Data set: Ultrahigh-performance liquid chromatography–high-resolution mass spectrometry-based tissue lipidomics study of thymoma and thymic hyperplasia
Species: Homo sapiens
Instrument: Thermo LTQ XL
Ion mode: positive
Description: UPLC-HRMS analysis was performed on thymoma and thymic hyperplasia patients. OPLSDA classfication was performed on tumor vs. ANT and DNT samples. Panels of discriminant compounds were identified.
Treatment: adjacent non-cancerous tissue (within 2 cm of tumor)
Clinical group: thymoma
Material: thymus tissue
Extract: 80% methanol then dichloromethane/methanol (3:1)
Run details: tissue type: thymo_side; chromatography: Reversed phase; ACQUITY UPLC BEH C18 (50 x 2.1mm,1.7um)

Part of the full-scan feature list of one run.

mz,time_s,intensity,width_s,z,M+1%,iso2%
550.311,37,2.0e4,6,-,-,-
712.455,37,1.2e4,6,-,-,-
626.349,37,9.7e3,4,-,-,-
416.204,37,9.0e3,8,-,-,-
274.263,38,5.2e4,7,-,-,-
170.066,38,3.1e4,10,-,-,-
273.493,38,3.0e4,14,-,-,-
633.074,38,2.8e4,6,-,-,-
388.245,38,2.8e4,7,-,-,-
433.292,38,2.3e4,14,-,-,-
851.392,38,2.2e4,4,1,54,-
534.315,38,2.0e4,7,-,-,-
461.255,38,1.6e4,9,-,-,-
534.280,38,1.4e4,8,-,-,-
785.162,38,1.4e4,7,-,-,-
814.515,38,1.0e4,4,-,-,-
839.991,38,1.0e4,4,2,90,-
446.251,38,9.1e3,6,-,-,-
433.249,39,4.6e4,8,-,-,-
196.820,39,4.2e4,14,-,-,-
275.283,39,4.1e4,4,-,-,-
536.331,39,3.3e4,8,-,-,-
108.061,39,1.8e4,6,-,-,-
406.351,39,1.4e4,5,-,-,-
278.128,39,1.3e4,5,-,-,-
726.796,39,1.2e4,7,3,76,-
192.138,39,1.1e4,4,-,-,-
618.171,39,1.1e4,8,-,-,-
691.445,39,9.6e3,5,-,-,-
873.554,40,6.7e4,7,2,92,-
617.731,40,5.5e4,8,3,94,-
281.080,40,4.4e4,4,-,-,-
895.566,40,3.2e4,7,2,99,-
632.404,40,2.9e4,6,3,167,-
483.247,40,2.4e4,7,-,-,-
795.966,40,1.9e4,4,2,57,-
751.939,40,1.8e4,6,-,-,-
917.578,40,1.6e4,8,2,133,-
115.068,40,1.5e4,7,-,-,-
770.489,40,1.5e4,8,3,136,-
773.952,40,1.5e4,6,2,74,-
965.886,40,1.2e4,4,-,-,-
755.812,40,1.1e4,5,-,-,-
460.284,41,6.0e4,8,1,28,-
874.070,41,3.5e4,7,-,-,-
647.081,41,2.6e4,6,3,102,-
518.284,41,2.5e4,7,-,-,-
460.293,41,2.3e4,6,-,-,-
661.756,41,2.2e4,6,3,67,-
756.482,41,1.4e4,5,-,-,-
316.284,41,1.4e4,6,-,-,-
853.057,41,1.3e4,6,-,-,-
574.048,41,1.3e4,6,-,-,-
516.271,41,1.2e4,8,-,-,-
817.977,41,1.2e4,4,-,-,-
486.282,41,1.2e4,5,-,-,-
538.347,41,1.2e4,4,-,-,-
917.595,41,1.2e4,6,-,-,-
529.680,41,1.1e4,8,3,100,-
633.408,41,1.1e4,4,-,-,-
685.902,41,1.1e4,9,-,-,-
765.971,41,8.4e3,5,-,-,-
721.468,41,7.4e3,8,-,-,-
494.285,41,6.5e4,7,1,40,-
588.380,41,6.0e4,7,3,112,-
603.055,41,5.3e4,8,3,140,-
304.299,41,4.0e4,5,-,-,-
742.991,41,2.4e4,5,-,-,-
288.289,41,2.1e4,6,-,-,-
895.580,41,2.0e4,7,-,-,-
286.310,41,1.8e4,4,-,-,-
729.926,41,1.8e4,7,-,-,-
720.978,41,1.4e4,6,-,-,-
512.295,41,1.2e4,6,-,-,-
707.914,41,1.1e4,6,-,-,-
689.447,41,1.1e4,6,-,-,-
712.121,41,1.0e4,7,-,-,-
754.975,41,9.9e3,5,-,-,-
559.030,42,4.1e4,7,3,104,-
544.355,42,3.0e4,5,3,72,-
299.053,42,2.0e4,5,-,-,-
496.301,42,1.9e4,10,-,-,-
275.117,42,1.7e4,5,-,-,-
343.295,42,1.4e4,5,-,-,-
711.461,42,1.3e4,5,2,64,-
116.052,42,1.3e4,4,-,-,-
256.263,42,9.8e3,5,-,-,-
495.338,42,9.3e3,5,-,-,-
294.242,43,2.9e4,6,-,-,-
787.019,43,1.5e4,8,-,-,-
278.247,43,1.4e4,6,-,-,-
618.407,43,1.0e4,5,-,-,-
928.614,43,1.0e4,5,-,-,-
388.273,43,8.6e3,6,-,-,-
324.274,43,8.1e3,5,-,-,-
300.214,43,7.3e3,6,-,-,-
840.563,44,4.7e4,6,1,39,-
565.372,44,3.9e4,6,2,50,-
294.206,44,3.2e4,5,-,-,-
280.248,44,3.1e4,5,-,-,-
884.591,44,2.3e4,5,1,53,-
390.356,44,2.2e4,4,-,-,-
543.358,44,2.2e4,5,2,63,-
600.393,44,2.0e4,5,2,74,-
619.161,44,1.8e4,8,1,49,-
339.300,44,1.7e4,6,-,-,-
322.237,44,1.5e4,4,-,-,-
473.325,44,1.5e4,5,-,-,-
451.313,44,1.3e4,6,-,-,-
105.110,44,6.0e3,7,-,-,-
556.367,45,6.8e4,5,2,36,-
221.153,45,4.3e4,5,-,-,-
578.379,45,4.0e4,5,2,48,-
558.382,45,1.7e4,7,-,-,-
622.406,45,1.1e4,6,2,73,-
685.390,45,8.8e3,4,-,-,-
114.065,45,8.3e3,9,-,-,-
627.157,45,6.1e3,6,-,-,-
468.315,46,6.8e4,4,2,53,-
470.331,46,5.8e4,5,2,32,-
962.622,46,5.0e4,6,1,50,21
492.343,46,4.7e4,5,2,40,-
280.263,46,4.7e4,6,-,-,-
512.842,46,4.4e4,6,2,36,-
1006.648,46,4.1e4,6,1,42,-
678.210,46,3.4e4,7,1,31,-
514.357,46,2.3e4,6,2,54,-
536.369,46,2.3e4,6,2,51,-
664.158,46,2.3e4,10,1,37,-
966.652,46,2.2e4,6,1,42,-
1050.672,46,1.8e4,7,1,63,-
429.299,46,8.8e3,13,-,-,-
646.147,46,8.5e3,4,-,-,-
584.397,46,8.0e3,6,-,-,-
344.249,46,5.8e3,4,-,-,-
1011.681,46,5.3e3,4,-,-,-
878.601,47,6.7e4,6,1,48,-
258.279,47,6.2e4,5,-,-,-
922.626,47,4.3e4,6,1,44,-
518.322,47,3.1e4,5,-,-,-
448.318,47,2.5e4,5,-,-,-
446.302,47,2.2e4,6,-,-,-
295.227,47,1.3e4,6,-,-,-
332.330,47,9.4e3,4,-,-,-
359.326,47,6.9e3,7,-,-,-
965.916,47,6.3e3,11,-,-,-
315.404,47,5.4e3,11,-,-,-
324.216,48,6.8e4,4,-,-,-
698.465,48,4.7e4,5,1,41,-
205.085,48,1.6e4,4,-,-,-
256.180,48,1.0e4,7,-,-,-
416.266,48,9.1e3,5,-,-,-
592.370,48,5.8e3,6,-,-,-
406.137,49,3.8e4,5,-,-,-
654.439,49,2.9e4,4,-,-,-
472.361,49,2.5e4,4,-,-,-
325.321,49,2.0e4,5,-,-,-
522.280,49,2.0e4,6,1,31,100
568.336,49,1.6e4,5,-,-,-
428.335,49,1.5e4,5,-,-,-
722.501,49,1.3e4,4,-,-,-
390.109,49,1.2e4,5,-,-,-
766.527,49,1.1e4,6,-,-,-
635.157,49,1.0e4,6,-,-,-
391.107,49,8.6e3,6,-,-,-
794.801,49,8.3e3,11,-,-,-
316.321,49,7.1e3,4,-,-,-
281.267,49,5.9e3,7,-,-,-
352.304,49,5.6e3,7,-,-,-
540.373,49,5.2e3,6,-,-,-
356.279,50,5.7e4,4,-,-,-
570.419,50,5.3e4,5,1,29,-
634.450,50,2.2e4,5,1,42,-
322.273,50,1.7e4,4,-,-,-
418.351,50,1.6e4,6,-,-,-
678.475,50,1.5e4,5,1,45,-
384.309,50,1.1e4,4,-,-,-
526.393,51,4.6e4,5,1,24,-
1021.621,51,2.9e4,5,1,52,-
590.423,51,2.4e4,5,-,-,-
418.388,51,1.3e4,4,-,-,-
542.319,51,1.2e4,6,-,-,-
469.310,51,8.8e3,5,-,-,-
125.574,51,6.4e3,4,-,-,-
476.315,51,6.3e3,7,-,-,-
1003.575,52,4.7e4,5,1,71,-
482.366,52,3.5e4,5,1,24,-
438.341,52,2.9e4,6,-,-,-
546.397,52,2.7e4,6,1,31,-
287.221,52,2.6e4,5,-,-,-
308.279,52,2.3e4,6,-,-,-
196.817,52,2.0e4,6,-,-,-
390.320,52,1.7e4,6,-,-,-
572.254,52,1.3e4,6,-,-,-
548.332,52,1.1e4,6,-,-,-
337.273,52,1.0e4,5,-,-,-
505.298,52,9.9e3,6,-,-,-
342.372,52,9.8e3,4,-,-,-
738.454,52,4.9e3,6,-,-,-
997.621,52,3.9e4,5,1,62,-
298.346,52,2.9e4,5,-,-,-
548.254,52,2.8e4,6,1,24,-
394.315,52,2.7e4,5,-,-,-
482.322,52,2.5e4,6,1,19,-
570.352,52,2.4e4,6,1,34,-
506.286,52,2.2e4,6,-,-,-
479.308,52,2.1e4,5,-,-,-
264.253,52,1.7e4,4,-,-,-
119.574,52,1.3e4,6,-,-,-
332.278,52,1.1e4,5,-,-,-
369.346,52,9.1e3,9,-,-,-
828.535,52,4.9e3,7,-,-,-
400.377,53,2.4e4,6,-,-,-
1005.592,53,2.2e4,5,1,65,-
350.289,53,1.9e4,4,-,-,-
458.346,53,1.3e4,5,-,-,-
732.543,53,1.3e4,6,-,-,-
304.248,53,1.1e4,4,-,-,-
776.568,53,8.8e3,4,-,-,-
820.598,53,6.9e3,4,-,-,-
706.427,53,6.4e3,7,-,-,-
122.125,53,5.7e3,21,-,-,-
562.242,53,4.9e3,5,-,-,-
524.296,54,6.1e4,7,1,21,-
644.492,54,2.7e4,5,1,28,-
508.337,54,2.4e4,5,-,-,-
981.591,54,2.2e4,6,1,37,-
688.518,54,1.8e4,6,-,-,-
196.814,54,1.7e4,11,-,-,-
720.441,54,1.3e4,7,-,-,-
414.320,54,1.0e4,6,-,-,-
370.294,54,8.9e3,6,-,-,-
548.298,54,7.3e3,6,-,-,-
402.356,54,6.4e3,4,-,-,-
291.252,54,4.4e3,6,-,-,-
463.129,55,5.4e4,5,1,21,-
530.345,55,5.4e4,5,1,26,-
508.186,55,4.5e4,4,-,-,-
466.292,55,3.3e4,6,-,-,-
429.403,55,3.0e4,20,1,22,-
600.465,55,3.0e4,6,1,35,-
572.368,55,2.1e4,6,-,-,-
610.368,55,1.7e4,6,-,-,-
242.284,55,1.6e4,4,-,-,-
650.400,55,1.4e4,9,-,-,-
426.357,55,1.1e4,4,-,-,-
348.288,55,1.0e4,6,-,-,-
400.340,55,9.8e3,5,-,-,-
934.273,55,9.1e3,5,-,-,-
654.330,55,8.6e3,5,-,-,-
479.370,55,8.6e3,4,-,-,-
385.349,55,8.0e3,22,-,-,-
666.395,55,7.9e3,7,-,-,-
708.442,55,7.7e3,8,-,-,-
512.414,56,5.1e4,5,1,24,-
556.440,56,4.6e4,5,1,21,-
845.886,56,2.3e4,5,3,143,-
399.393,56,2.1e4,5,-,-,-
875.904,56,2.0e4,5,-,-,-
722.457,56,2.0e4,7,1,34,-
860.561,56,1.9e4,6,3,156,-
344.315,56,1.3e4,4,-,-,-
999.638,56,1.3e4,4,-,-,-
312.325,56,1.3e4,7,-,-,-
680.447,56,1.2e4,13,1,40,-
889.911,56,1.2e4,7,3,137,-
371.362,56,1.1e4,11,-,-,-
336.325,56,1.1e4,6,-,-,-
648.384,56,1.1e4,7,-,-,-
1007.607,56,9.7e3,5,-,-,-
744.441,56,9.5e3,9,-,-,-
524.428,56,9.2e3,5,-,-,-
876.251,56,5.5e3,4,-,-,-
662.400,56,5.1e3,7,-,-,-
734.457,56,4.8e3,5,-,-,-
706.462,57,5.2e4,6,1,28,-
352.320,57,2.6e4,6,-,-,-
875.236,57,2.1e4,7,1,40,-
353.351,57,2.1e4,4,-,-,-
831.211,57,2.0e4,9,3,197,-
397.377,57,1.4e4,6,-,-,-
957.591,57,1.1e4,8,1,68,-
278.247,57,9.6e3,8,-,-,-
638.400,57,7.8e3,7,-,-,-
399.356,57,7.3e3,4,-,-,-
788.186,57,5.9e3,8,-,-,-
890.596,57,5.8e3,5,-,-,-
904.596,57,5.2e3,7,3,219,-
983.607,57,5.1e3,6,-,-,-
468.388,58,4.4e4,5,1,20,-
801.860,58,3.0e4,6,3,96,-
652.415,58,2.0e4,6,-,-,-
690.430,58,1.2e4,8,1,50,-
831.893,58,7.7e3,7,-,-,-
800.851,58,7.7e3,7,-,-,-
693.451,58,6.2e3,5,-,-,-
228.149,58,6.2e3,277,-,-,-
1194.273,58,6.2e3,6,-,-,-
311.305,58,4.6e3,5,-,-,-
231.116,58,4.5e3,12,-,-,-
424.362,59,4.2e4,6,-,-,-
787.183,59,2.7e4,6,3,132,-
620.389,59,2.5e4,7,1,32,-
816.535,59,2.4e4,8,3,114,-
1001.652,59,2.1e4,5,-,-,-
975.637,59,1.5e4,4,1,33,-
636.384,59,1.1e4,7,-,-,-
314.268,59,7.6e3,8,-,-,-
550.348,59,7.0e3,4,-,-,-
570.455,59,6.5e3,4,-,-,-
786.176,59,5.2e3,7,-,-,-
815.865,59,4.2e3,8,-,-,-
427.356,60,4.5e4,5,1,27,-
380.336,60,2.8e4,6,-,-,-
548.368,60,2.3e4,7,1,44,-
757.833,60,2.1e4,6,3,94,-
665.447,60,1.8e4,5,-,-,-
485.358,60,1.7e4,6,-,-,-
1009.620,60,1.2e4,6,-,-,-
580.358,60,1.2e4,10,-,-,-
646.405,60,1.0e4,6,-,-,-
638.437,60,1.0e4,4,-,-,-
1149.748,60,9.0e3,6,2,80,-
408.367,60,8.7e3,5,-,-,-
1171.761,60,8.3e3,5,-,-,-
815.526,60,7.7e3,7,-,-,-
198.709,60,7.4e3,13,-,-,-
648.420,60,6.9e3,9,-,-,-
526.429,60,6.7e3,8,-,-,-
860.523,60,5.2e3,17,-,-,-
1172.258,60,5.2e3,8,-,-,-
338.341,60,4.9e3,9,-,-,-
766.507,60,4.9e3,4,3,109,-
445.366,61,6.1e4,4,1,16,-
510.353,61,5.4e4,9,1,22,-
336.310,61,5.0e4,5,-,-,-
312.362,61,4.9e4,5,1,13,-
384.346,61,3.8e4,18,-,-,-
722.478,61,3.7e4,5,3,83,-
692.447,61,2.8e4,10,-,-,-
322.273,61,2.6e4,6,-,-,-
622.405,61,2.3e4,8,-,-,-
550.270,61,2.2e4,7,-,-,-
718.462,61,2.1e4,8,-,-,-
737.154,61,2.1e4,5,3,102,-
772.509,61,1.9e4,7,3,131,-
743.158,61,1.6e4,6,3,121,-
730.462,61,1.5e4,8,1,43,-
364.341,61,1.1e4,5,-,-,-
1105.718,61,1.0e4,6,2,125,-
660.420,61,9.7e3,6,-,-,-
624.384,61,8.8e3,9,-,-,-
732.389,61,8.6e3,4,-,-,-
751.833,61,7.2e3,5,3,180,-
120.078,61,7.2e3,5,-,-,-
878.535,61,6.9e3,10,-,-,-
1127.736,61,6.8e3,7,2,154,-
794.811,61,6.7e3,7,-,-,-
482.402,61,6.2e3,8,-,-,-
836.525,61,4.7e3,11,-,-,-
552.327,61,4.2e3,5,-,-,-
402.393,62,6.8e4,5,1,17,-
707.805,62,5.2e4,6,3,99,-
468.307,62,3.1e4,8,1,19,-
350.304,62,2.3e4,6,-,-,-
1031.180,62,1.5e4,6,2,73,-
305.247,62,1.1e4,6,-,-,-
1084.210,62,9.8e3,7,-,-,-
1052.687,62,9.6e3,6,2,90,-
728.484,62,7.8e3,8,3,188,-
634.405,62,7.1e3,16,-,-,-
714.141,62,5.9e3,6,3,72,-
807.519,62,5.7e3,6,-,-,-
462.293,62,4.8e3,6,-,-,-
284.294,62,4.4e3,6,-,-,-
564.257,62,4.3e3,6,-,-,-
772.421,62,4.3e3,5,-,-,-
995.656,62,4.2e3,9,-,-,-
578.343,62,3.8e3,4,-,-,-
693.130,63,6.9e4,6,3,120,-
292.284,63,3.3e4,5,-,-,-
662.437,63,3.2e4,6,1,32,-
1008.665,63,2.6e4,7,2,158,-
1061.694,63,7.2e3,6,2,113,-
438.377,63,7.1e3,9,-,-,-
1040.183,63,7.0e3,6,-,-,-
804.599,63,6.1e3,5,-,-,-
559.517,64,5.6e4,5,1,28,-
986.650,64,5.0e4,7,2,109,-
297.289,64,3.3e4,7,1,16,-
716.395,64,1.9e4,7,1,29,-
325.320,64,1.9e4,8,-,-,-
601.332,64,9.9e3,5,-,-,-
688.451,64,8.8e3,8,-,-,-
862.539,64,8.2e3,14,-,-,-
760.574,64,7.7e3,6,-,-,-
394.351,64,7.2e3,6,-,-,-
580.395,64,5.2e3,4,-,-,-
1018.169,64,4.9e3,6,-,-,-
618.358,65,1.2e4,5,-,-,-
